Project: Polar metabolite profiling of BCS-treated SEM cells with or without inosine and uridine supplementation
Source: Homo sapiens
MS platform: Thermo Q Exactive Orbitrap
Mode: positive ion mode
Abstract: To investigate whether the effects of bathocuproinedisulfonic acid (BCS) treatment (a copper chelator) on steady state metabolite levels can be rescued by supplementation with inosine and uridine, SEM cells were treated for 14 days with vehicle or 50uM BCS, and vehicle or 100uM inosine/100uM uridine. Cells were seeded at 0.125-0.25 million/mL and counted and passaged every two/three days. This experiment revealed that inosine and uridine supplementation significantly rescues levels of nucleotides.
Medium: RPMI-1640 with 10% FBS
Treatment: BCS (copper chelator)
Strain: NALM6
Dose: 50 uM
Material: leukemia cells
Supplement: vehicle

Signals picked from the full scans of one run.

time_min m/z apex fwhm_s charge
0.35 269.099 1.5e7 33 1
0.73 85.076 1.2e6 5 -
0.83 71.939 1.0e6 10 -
0.91 85.076 1.0e6 5 -
1.43 85.076 1.5e6 8 -
1.77 85.076 1.6e6 6 -
1.80 838.554 1.2e6 23 1
1.80 902.571 9.9e5 22 1
1.86 84.620 1.1e6 8 -
1.88 588.383 1.9e6 21 3
1.88 618.067 1.1e6 22 -
1.88 559.700 1.0e6 24 -
1.90 653.928 2.6e6 24 -
1.90 851.542 2.4e6 22 -
1.90 873.555 2.3e6 18 -
1.90 795.607 2.3e6 31 -
1.90 559.032 2.2e6 24 3
1.90 87.399 1.3e6 7 -
1.90 854.571 1.2e6 18 2
1.90 632.411 1.2e6 26 3
1.90 788.540 1.1e6 20 2
1.90 574.376 1.1e6 15 -
1.92 763.490 5.9e6 28 -
1.92 785.504 5.5e6 22 2
1.92 741.980 5.0e6 25 -
1.92 808.019 4.0e6 21 2
1.92 675.940 3.3e6 26 2
1.92 830.032 3.0e6 25 -
1.92 769.591 2.2e6 30 -
1.92 781.555 1.7e6 29 -
1.92 603.059 1.6e6 25 3
1.92 755.493 1.5e6 22 2
1.92 674.285 1.4e6 17 1
1.92 628.537 1.3e6 25 -
1.92 836.543 1.3e6 20 1
1.92 800.021 1.2e6 21 2
1.92 711.468 1.2e6 26 -
1.92 821.533 1.2e6 23 2
1.92 757.973 1.1e6 24 -
1.94 391.284 1.2e7 26 -
1.94 719.465 6.3e6 25 2
1.94 149.023 5.5e6 41 -
1.94 834.602 3.2e6 31 1
1.94 791.560 1.7e6 32 -
1.94 733.482 1.7e6 21 1
1.94 609.400 1.5e6 17 -
1.94 749.474 1.1e6 19 2
1.94 667.441 1.0e6 22 -
1.96 904.589 3.7e6 28 1
1.96 832.587 2.4e6 30 1
1.96 631.413 2.3e6 23 2
1.96 544.358 1.7e6 20 3
1.96 617.733 1.6e6 18 -
1.96 735.460 1.5e6 21 -
1.96 490.330 1.5e6 26 -
1.96 852.546 1.1e6 18 -
1.96 745.593 1.1e6 31 -
1.96 771.487 1.1e6 19 2
1.98 784.582 1.1e7 33 1
1.98 759.571 9.1e6 31 -
1.98 741.478 6.3e6 26 1
1.98 829.530 3.6e6 26 1
1.98 653.426 3.3e6 23 1
1.98 792.588 3.3e6 30 1
1.98 836.613 3.0e6 29 -
1.98 573.707 2.0e6 23 3
1.98 725.530 1.9e6 37 -
1.98 796.582 1.8e6 32 1
1.98 777.506 1.7e6 18 2
1.98 713.446 1.7e6 19 2
1.98 887.564 1.5e6 25 1
1.98 794.566 1.4e6 31 -
1.98 669.421 1.3e6 24 -
1.98 812.546 1.2e6 30 -
1.98 603.727 1.1e6 21 -
1.98 770.600 1.0e6 29 -
1.98 587.387 1.0e6 26 -
1.98 683.435 1.0e6 24 -
1.98 962.622 9.8e5 26 -
2.00 807.517 5.2e6 22 -
2.00 763.992 5.1e6 26 -
2.00 675.438 4.3e6 23 -
2.00 786.512 2.4e6 11 -
2.00 764.492 2.3e6 25 -
2.00 756.551 2.1e6 30 1
2.00 874.058 1.8e6 18 2
2.00 716.557 1.6e6 31 1
2.00 691.433 1.5e6 26 2
2.00 378.968 1.4e6 16 -
2.00 705.449 1.4e6 21 2
2.00 814.556 1.2e6 28 1
2.00 895.569 1.2e6 18 2
2.00 727.462 1.2e6 25 2
2.00 529.682 1.1e6 26 3
2.00 733.983 1.1e6 32 2
2.00 720.552 1.1e6 30 1
2.00 446.304 1.1e6 22 -
2.00 89.842 9.7e5 30 -
2.01 760.583 7.6e7 31 1
2.01 782.567 2.7e7 30 1
2.01 810.598 2.4e7 30 1
2.01 808.583 2.0e7 30 1
2.01 734.568 1.0e7 29 1
2.01 697.452 5.5e6 25 2
2.01 768.587 5.2e6 31 -
2.01 806.568 4.9e6 29 1
2.01 794.603 4.3e6 30 -
2.01 84.508 3.9e6 29 -
2.01 706.537 3.7e6 28 1
2.01 406.999 3.6e6 21 1
2.01 392.287 3.5e6 26 -
2.01 790.557 3.5e6 24 -
2.01 780.552 3.1e6 33 -
2.01 718.573 3.0e6 30 1
2.01 852.044 2.9e6 17 1
2.01 772.583 2.8e6 30 1
2.01 752.556 2.4e6 51 1
2.01 312.325 1.9e6 30 1
2.01 468.317 1.6e6 24 2
2.01 87.399 1.6e6 23 -
2.01 866.034 1.6e6 13 1
2.01 799.520 1.5e6 24 -
2.01 747.608 1.4e6 29 -
2.01 86.951 1.3e6 29 -
2.01 689.454 1.2e6 29 1
2.01 90.066 1.1e6 30 -
2.01 746.526 1.1e6 24 -
2.01 658.473 1.0e6 18 -
2.01 675.541 9.6e5 24 -
2.01 647.412 9.4e5 22 2
2.03 442.037 8.2e7 17 1
2.03 786.598 3.3e7 31 1
2.03 732.553 2.2e7 30 1
2.03 758.567 2.0e7 30 -
2.03 788.613 1.7e7 29 1
2.03 703.573 1.7e7 26 1
2.03 474.009 1.0e7 23 1
2.03 768.551 8.6e6 37 1
2.03 766.572 8.2e6 31 1
2.03 746.568 5.7e6 31 1
2.03 724.526 4.1e6 38 -
2.03 774.598 3.0e6 29 1
2.03 744.553 3.0e6 30 1
2.03 701.557 3.0e6 28 1
2.03 627.534 2.8e6 25 -
2.03 766.535 2.7e6 38 1
2.03 184.073 2.6e6 30 -
2.03 750.541 2.5e6 30 1
2.03 744.589 2.4e6 30 -
2.03 730.537 2.3e6 31 1
2.03 84.620 1.7e6 25 -
2.03 837.617 1.5e6 31 1
2.03 792.553 1.4e6 29 1
2.03 718.537 1.3e6 28 -
2.03 534.356 1.2e6 24 2
2.03 609.901 1.1e6 18 -
2.03 81.394 1.0e6 29 -
2.03 702.499 9.7e5 25 1
2.05 393.285 1.4e7 26 1
2.05 446.992 4.0e6 24 1
2.05 425.010 3.0e6 16 -
2.05 498.644 2.0e6 23 -
2.05 796.617 1.5e6 37 -
2.05 826.498 1.5e6 24 -
2.05 870.993 1.4e6 26 1
2.05 512.343 1.3e6 25 -
2.05 462.966 1.3e6 28 -
2.05 757.472 1.2e6 19 1
2.05 530.288 1.2e6 22 -
2.05 735.961 1.1e6 17 -
2.07 918.597 1.6e6 25 1
2.07 557.011 1.5e6 26 -
2.07 650.436 1.4e6 25 1
2.07 912.536 1.2e6 21 -
2.09 760.460 4.0e6 25 1
2.09 782.472 3.1e6 24 2
2.09 746.604 3.0e6 33 -
2.09 804.487 1.8e6 23 2
2.09 813.682 1.7e6 25 1
2.09 875.575 1.1e6 26 -
2.09 487.801 9.5e5 19 -
2.11 376.259 6.1e6 26 1
2.11 695.423 2.9e6 23 -
2.11 512.986 2.8e6 24 3
2.11 465.285 2.6e6 24 -
2.11 527.996 2.3e6 23 -
2.13 650.896 7.1e6 23 -
2.13 399.248 6.0e6 30 2
2.13 434.312 2.6e6 25 -
2.13 327.008 1.3e6 25 -
2.13 586.362 1.1e6 24 3
2.13 401.262 1.1e6 20 -
2.15 694.420 8.3e6 25 2
2.15 716.433 7.1e6 24 2
2.15 421.259 4.2e6 23 2
2.15 824.484 4.0e6 21 1
2.15 868.509 1.9e6 23 1
2.15 542.337 1.9e6 26 3
2.15 483.635 1.8e6 23 3
2.15 443.774 1.6e6 23 -
2.15 357.235 1.3e6 20 -
2.15 571.687 1.1e6 26 -
2.15 827.001 1.1e6 22 2
2.15 468.959 1.1e6 25 3
2.15 783.476 1.0e6 23 -
2.15 695.925 1.0e6 23 -
2.17 470.068 2.4e7 8 1
2.17 672.408 9.8e6 24 1
2.17 335.105 7.2e6 20 1
2.17 498.310 2.9e6 23 -
2.17 527.661 2.5e6 23 -
2.17 524.371 1.6e6 24 1
2.17 557.346 1.5e6 23 3
2.17 465.787 1.2e6 22 2
2.17 502.041 1.2e6 20 -
2.17 784.489 1.1e6 22 -
2.17 528.329 1.1e6 14 -
2.17 302.243 1.1e6 21 -
2.17 607.874 1.1e6 17 -
2.17 384.295 1.1e6 25 -
2.17 673.911 9.5e5 19 -
2.19 736.431 7.6e6 21 1
2.19 780.457 5.4e6 21 1
2.19 738.447 5.1e6 24 2
2.19 377.233 4.4e6 21 2
2.19 176.071 2.6e6 20 -
2.19 355.219 2.0e6 20 2
2.19 740.463 1.8e6 22 -
2.19 487.298 1.7e6 25 -
2.19 509.312 1.1e6 22 -
2.21 226.180 3.1e7 18 1
2.21 244.190 1.9e7 17 1
2.21 650.395 9.8e6 24 1
2.21 160.043 5.5e6 20 -
2.21 443.272 3.4e6 23 1
2.21 696.436 2.7e6 20 -
2.21 180.175 1.3e6 17 -
2.21 379.248 1.3e6 22 -
2.21 208.170 1.0e6 21 -
2.21 513.654 9.6e5 24 -
2.22 692.405 1.1e7 20 1
2.22 628.381 9.2e6 23 1
2.22 584.356 6.3e6 23 1
2.22 672.910 6.3e6 24 -
2.22 562.343 5.5e6 22 2
2.22 760.961 2.7e6 25 -
2.22 540.832 2.3e6 18 -
2.22 198.185 1.9e6 22 -
2.22 496.304 1.8e6 17 2
2.22 496.339 1.5e6 24 1
2.22 368.719 1.2e6 18 -
2.22 651.899 9.8e5 25 -
2.24 648.379 1.2e7 20 1
2.24 606.369 8.2e6 23 2
2.24 564.358 6.2e6 18 1
2.24 309.227 1.8e6 21 -
2.24 474.291 9.4e5 18 2
2.26 604.354 1.4e7 16 1
2.26 560.327 1.2e7 15 1
2.26 212.164 8.7e6 11 1
2.26 520.333 7.1e6 15 1
2.26 608.385 6.5e6 18 1
2.26 652.411 4.4e6 20 -
2.26 230.175 4.0e6 11 1
2.28 476.306 6.2e6 13 1
2.28 628.883 5.8e6 23 1
2.28 584.858 3.9e6 24 1
2.28 518.318 2.5e6 21 -
2.28 240.162 1.6e6 17 -
2.28 329.004 1.2e6 25 -
2.28 563.346 1.2e6 22 -
2.30 516.302 8.7e6 14 1
2.30 540.330 4.2e6 20 -
2.30 251.185 2.2e6 20 -
2.30 295.211 1.1e6 21 -
2.32 228.196 1.1e7 28 1
2.32 241.170 6.1e6 22 -
2.32 472.275 6.0e6 9 1
2.32 432.280 5.9e6 10 1
2.32 198.149 5.4e6 7 1
2.32 388.254 5.3e6 8 1
2.32 149.060 2.8e6 25 -
2.32 428.248 2.5e6 11 -
2.32 216.159 2.2e6 7 -
2.32 343.295 2.0e6 9 1
2.32 216.196 1.9e6 18 -
2.32 214.180 1.7e6 24 -
2.32 237.169 9.7e5 15 -
2.34 344.227 4.4e6 10 1
2.34 242.174 2.0e6 21 -
2.34 518.819 1.4e6 20 -
2.34 163.075 1.2e6 25 -
2.34 260.185 1.1e6 22 -
2.34 258.170 1.0e6 16 -
2.36 193.144 1.1e6 15 -
2.38 300.201 6.8e6 18 1
2.38 283.175 4.0e6 18 -
2.40 239.066 1.0e7 18 1
2.40 184.133 1.2e6 18 -
2.45 239.149 1.9e7 20 1
2.45 256.175 4.1e6 21 1
2.47 521.084 5.6e6 22 1
2.51 238.082 1.3e6 21 -
2.55 195.123 1.2e7 18 1
2.55 192.159 2.2e6 17 -
2.59 188.128 1.1e6 21 -
2.61 114.091 2.3e6 16 -
2.61 85.076 1.7e6 9 -
2.63 167.081 1.0e7 15 1
2.63 170.118 3.4e6 21 1
2.63 149.071 1.4e6 15 -
2.63 121.076 1.3e6 14 -
2.65 142.123 1.2e6 18 -
2.67 124.087 1.1e7 5 -
2.67 98.071 1.4e6 7 -
2.72 151.096 4.9e6 13 1
2.74 298.096 1.7e6 17 -
2.74 168.123 1.2e6 13 -
2.76 170.045 3.4e6 16 1
2.82 188.055 2.0e6 15 -
2.90 155.081 1.3e6 12 -
2.92 477.950 4.1e6 33 -
2.95 466.907 2.4e6 15 1
2.95 873.920 1.2e6 17 1
2.95 878.876 9.7e5 9 1
2.99 123.055 4.7e6 9 1
3.01 450.933 9.2e6 14 1
3.01 124.087 7.0e6 5 -
3.05 232.154 2.0e6 16 1
3.05 165.048 1.3e6 16 -
3.07 353.116 3.2e6 53 1
3.09 445.977 1.3e8 48 1
3.09 410.940 2.1e6 46 1
3.13 257.076 1.8e7 40 1
3.15 124.087 8.7e6 5 1
3.16 448.976 2.9e6 44 -
3.18 185.092 1.6e7 17 1
3.18 445.945 1.0e6 43 -
3.24 220.118 9.1e6 49 1
3.24 648.461 3.8e6 89 -
3.32 343.113 2.0e6 28 -
3.34 647.458 8.2e6 95 -
3.34 170.081 3.7e6 17 1
3.39 649.464 9.9e5 83 1
3.45 113.071 1.2e6 17 -
3.47 255.043 1.1e6 8 -
3.49 130.159 2.9e6 75 -
3.66 180.087 4.2e6 24 -
3.78 239.175 2.2e6 20 1
3.78 143.081 1.7e6 18 1
3.80 114.066 1.8e6 5 -
3.82 136.062 1.1e7 18 1
3.84 172.106 1.7e6 29 -
3.85 166.086 1.9e7 25 1
3.89 176.113 1.6e7 31 -
3.89 130.159 3.1e6 23 -
3.91 129.105 1.0e7 31 -
3.91 120.081 9.1e6 32 -
3.91 289.055 3.8e6 28 1
3.95 114.066 3.7e6 10 1
3.95 117.085 3.7e6 17 1
3.97 126.101 1.0e6 31 -
3.99 124.087 1.0e7 5 1
3.99 175.110 1.5e6 32 -
4.03 114.066 3.0e6 9 -
4.03 132.102 2.2e6 5 -
4.16 139.119 3.7e6 7 -
4.18 124.087 6.3e6 5 -
4.26 255.043 9.5e5 5 -
4.28 414.005 2.1e8 82 1
4.28 809.977 2.3e7 80 1
4.28 139.119 7.6e6 7 -
4.28 812.977 1.9e6 70 1
4.28 89.997 1.1e6 37 -
4.33 129.105 2.5e6 9 -
4.33 204.123 1.8e6 23 1
4.41 132.102 2.8e7 21 -
4.41 139.119 9.3e6 10 -
4.43 378.968 2.4e6 78 -
4.43 148.060 1.8e6 59 1
4.43 173.092 1.5e6 23 -
4.45 811.975 5.3e6 82 -
4.45 414.034 1.1e6 82 1
4.53 86.096 7.8e6 20 -
4.56 139.119 8.9e6 5 -
4.56 86.096 8.4e6 7 -
4.60 413.977 1.7e6 72 -
4.60 202.071 1.3e6 24 -
4.60 129.105 1.3e6 25 -
4.66 192.087 2.9e6 26 1
4.68 187.180 2.6e6 18 1
4.70 86.096 1.9e7 22 1
4.70 528.074 1.2e6 39 1
4.72 132.102 5.8e7 11 1
4.72 139.119 1.9e7 9 -
4.72 130.159 7.5e6 33 -
4.72 133.105 4.0e6 25 1
4.74 124.087 9.2e6 6 1
4.74 92.110 4.4e6 22 -
4.76 150.058 2.1e6 6 -
